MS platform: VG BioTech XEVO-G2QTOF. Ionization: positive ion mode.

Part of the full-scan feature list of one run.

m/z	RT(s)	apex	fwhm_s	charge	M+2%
141.959	228	1.0e3	31	-	-
158.962	230	4.5e3	65	-	-
130.967	234	1.4e3	38	-	-
186.957	240	1.8e3	63	1	-
219.103	243	1.4e3	2	-	-
207.139	243	9.8e2	2	1	-
165.056	246	8.4e2	2	-	-
147.045	246	4.0e3	3	1	-
182.986	248	8.3e2	17	-	-
182.190	249	8.9e2	2	-	-
355.119	250	2.1e3	3	1	-
112.019	252	8.3e2	9	-	-
110.021	252	1.4e3	28	-	-
111.021	253	1.8e3	28	-	-
325.108	254	1.3e3	3	1	-
573.272	255	3.8e3	3	-	-
392.044	255	9.8e2	4	-	-
735.088	255	1.4e3	3	-	-
147.045	255	1.3e3	3	-	-
225.077	255	8.0e3	3	-	-
574.275	255	1.4e3	3	-	-
207.066	255	1.3e5	3	1	-
340.080	255	1.1e4	4	1	-
325.057	255	2.7e3	7	1	-
323.077	255	2.7e3	2	1	-
363.070	255	2.2e3	4	-	-
1075.166	255	1.7e3	2	1	37
703.150	255	1.2e3	3	-	-
386.145	256	1.2e3	3	1	-
209.071	256	2.3e3	3	-	-
175.040	256	9.3e3	3	1	-
517.136	256	3.0e3	4	-	-
331.119	256	2.1e3	4	-	-
391.067	256	1.0e3	3	-	-
275.057	256	7.8e2	3	-	-
231.064	256	8.7e2	1	-	-
679.152	256	1.7e3	3	1	-
647.127	256	1.5e4	5	1	-
383.114	256	1.8e3	3	-	-
231.067	256	9.6e2	2	-	-
513.104	256	1.9e3	3	-	-
116.071	256	8.8e2	4	-	-
545.132	257	1.0e3	3	-	-
226.078	257	7.7e2	1	1	-
350.010	257	8.6e2	5	-	-
177.055	258	1.6e3	3	1	7
365.173	258	2.3e3	2	1	-
209.073	258	1.1e3	3	-	-
212.093	259	8.8e2	2	-	-
229.976	259	9.2e2	6	-	-
339.072	259	1.9e3	6	-	-
379.044	260	1.4e3	3	-	-
435.027	260	1.3e3	3	-	-
163.040	260	8.6e2	3	1	-
386.147	260	1.4e3	3	-	-
395.008	260	1.1e3	2	-	-
436.034	260	8.4e2	3	1	-
358.115	260	2.1e3	3	-	-
331.119	260	1.1e3	2	-	-
229.977	260	8.7e2	1	-	-
225.079	262	7.7e2	2	-	-
339.072	263	1.4e3	3	-	-
517.131	263	7.8e2	3	-	-
793.297	263	1.1e3	2	-	-
648.139	264	9.5e2	1	-	-
116.072	264	8.0e2	9	-	-
141.960	265	8.7e2	7	-	-
89.507	267	7.6e2	4	-	-
335.160	268	9.6e2	2	1	-
207.138	268	9.4e2	2	-	-
182.082	268	3.7e3	2	1	-
164.071	268	1.6e3	3	-	-
116.072	273	8.1e2	3	-	-
647.125	279	8.3e2	5	-	-
575.178	280	8.8e2	3	-	-
182.082	287	2.1e3	2	-	-
164.072	287	8.9e2	2	-	-
130.967	289	1.3e3	20	-	-
603.283	291	7.9e2	2	1	-
116.072	293	8.3e2	4	-	-
526.219	294	1.8e3	3	-	-
649.288	295	2.6e3	2	1	11
241.620	295	1.6e3	2	2	-
482.229	295	1.0e3	2	-	-
130.966	296	1.3e3	1	-	-
191.145	302	1.1e3	2	-	-
141.960	304	9.1e2	7	-	-
89.507	306	7.6e2	2	-	-
573.272	306	2.5e3	3	1	-
601.268	306	1.5e3	2	1	-
619.278	307	1.9e4	3	1	10
575.287	307	2.3e3	2	1	8
315.106	307	9.3e2	1	-	-
328.098	307	7.6e2	2	2	-
635.271	307	1.5e3	2	1	-
287.140	307	8.2e2	2	-	-
314.603	308	8.5e2	3	-	-
635.276	308	1.1e3	1	-	-
635.268	308	8.4e2	1	-	-
342.266	310	1.1e3	2	1	-
355.119	310	1.2e3	3	-	-
337.109	310	7.9e2	1	-	-
619.266	310	8.8e2	1	-	-
325.109	311	2.1e3	3	1	-
89.507	315	9.3e2	1	-	-
191.144	321	7.8e2	2	-	-
89.508	322	8.6e2	2	-	-
182.986	323	9.7e2	9	-	-
89.507	325	1.0e3	2	-	-
179.108	328	1.1e3	2	-	-
161.097	329	1.2e3	3	-	-
191.144	329	1.7e3	2	-	-
130.967	330	1.5e3	77	-	-
191.146	331	1.0e3	1	-	-
182.987	331	9.0e2	8	-	-
89.507	339	9.9e2	4	-	-
116.071	351	9.4e2	2	-	-
89.507	357	1.0e3	2	-	-
182.986	359	9.1e2	6	-	-
184.985	360	7.8e2	1	-	-
169.978	362	8.8e2	8	-	-
128.952	362	1.3e3	5	1	-
158.962	365	4.9e3	213	-	-
111.523	368	8.6e2	2	-	-
116.071	369	7.9e2	7	-	-
141.959	380	1.2e3	6	-	-
186.957	382	2.1e3	153	-	-
182.985	386	9.2e2	8	-	-
128.951	397	1.0e3	5	-	-
169.978	412	8.0e2	9	-	-
90.507	422	7.6e2	2	-	-
228.197	424	1.2e3	3	-	-
90.506	424	8.0e2	4	-	-
111.521	425	8.3e2	2	-	-
89.507	427	1.0e3	2	-	-
128.952	430	9.8e2	12	-	-
182.986	441	9.4e2	11	-	-
110.021	446	2.6e3	176	-	-
90.507	447	1.2e3	3	-	-
89.507	448	9.3e2	3	-	-
90.507	454	1.0e3	4	1	-
116.071	458	8.9e2	2	1	-
90.508	460	8.4e2	5	-	-
182.986	460	9.2e2	3	-	-
141.960	462	9.1e2	7	-	-
111.522	462	9.5e2	8	-	-
184.987	464	1.1e3	8	-	-
177.056	464	2.9e3	6	-	-
149.024	465	3.0e3	6	-	-
245.080	465	8.0e2	4	-	-
89.507	471	8.1e2	1	-	-
90.508	477	7.8e2	2	-	-
89.506	478	8.0e2	2	-	-
111.523	482	9.7e2	5	-	-
90.509	488	7.6e2	1	-	-
90.507	489	1.2e3	12	-	-
182.986	491	7.6e2	5	-	-
186.957	493	1.2e3	26	-	-
89.507	508	1.1e3	1	-	-
90.507	510	1.4e3	14	-	-
90.505	512	1.0e3	1	-	-
90.507	526	1.5e3	10	-	-
90.509	526	8.7e2	1	-	-
90.502	533	9.1e2	1	-	-
518.325	536	2.4e3	4	-	-
519.328	536	7.9e2	3	-	-
186.958	544	1.0e3	4	-	-
186.957	554	8.7e2	7	-	-
200.202	564	2.2e3	4	-	-
91.505	569	7.9e2	4	-	-
113.018	569	9.1e2	3	-	-
186.983	570	8.2e2	3	-	-
90.507	571	1.8e3	8	-	-
478.295	575	8.1e2	4	-	-
90.503	575	8.9e2	1	-	-
520.341	577	2.4e3	4	-	-
113.018	579	9.4e2	8	-	-
140.997	580	7.6e2	5	-	-
91.504	583	8.0e2	8	-	-
186.982	586	8.7e2	11	-	-
223.990	587	7.6e2	1	-	-
90.508	587	1.3e3	1	-	-
91.503	590	8.2e2	3	-	-
90.506	594	2.1e3	4	-	-
158.962	596	8.3e2	3	-	-
158.962	603	8.2e2	8	-	-
455.297	605	8.8e2	2	-	-
454.293	606	2.9e3	3	-	-
497.345	607	1.9e3	2	1	-
496.340	608	6.3e3	3	-	-
116.071	609	9.6e2	8	-	-
223.989	610	8.3e2	5	-	-
259.191	613	2.3e3	2	-	-
185.118	613	1.9e3	2	1	12
111.045	613	1.6e3	2	1	-
129.056	613	2.9e3	2	1	-
281.173	614	2.2e3	3	1	-
91.505	614	1.1e3	4	-	-
141.984	616	1.0e3	7	-	-
91.505	617	1.0e3	1	-	-
